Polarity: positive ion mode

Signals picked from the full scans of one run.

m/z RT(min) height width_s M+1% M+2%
918.129 4.21 1.1e2 2 - -
595.152 4.22 7.1e3 4 - -
449.101 4.25 2.0e2 3 - -
625.171 4.27 1.8e2 3 - -
145.954 4.27 1.1e2 76 - -
443.292 4.28 1.1e2 3 - -
741.218 4.30 1.4e2 3 38 -
186.968 4.37 1.2e2 10 - -
383.137 4.41 1.1e3 4 - -
384.135 4.41 4.4e2 3 17 -
160.042 4.41 2.1e2 2 13 -
206.077 4.41 2.0e2 4 - -
365.111 4.41 1.7e2 4 - -
233.088 4.41 1.6e2 3 22 -
160.073 4.47 1.6e2 3 - -
530.053 4.54 7.2e2 5 29 60
571.082 4.54 2.9e2 4 33 51
921.131 4.54 2.0e2 2 51 67
580.895 4.54 1.0e2 2 - -
580.166 4.55 4.8e3 3 30 6
433.096 4.55 4.7e3 3 - -
434.111 4.55 1.8e3 3 25 5
1213.249 4.55 6.9e2 3 62 61
676.110 4.55 6.4e2 3 37 47
1067.189 4.55 4.2e2 3 52 52
601.148 4.55 3.3e2 3 32 -
681.092 4.55 3.1e2 4 36 45
1179.307 4.55 3.0e2 2 62 33
571.078 4.55 2.8e2 5 33 52
617.124 4.55 2.6e2 3 36 -
717.137 4.55 2.5e2 4 39 54
287.050 4.55 2.4e2 3 19 -
674.106 4.55 2.1e2 4 39 -
528.052 4.55 2.0e2 3 31 -
694.124 4.55 2.0e2 4 36 53
632.076 4.55 1.6e2 4 39 -
1210.235 4.55 1.6e2 2 106 76
1064.183 4.55 1.5e2 4 95 45
1795.414 4.55 1.2e2 2 - -
1791.418 4.56 3.0e2 3 110 -
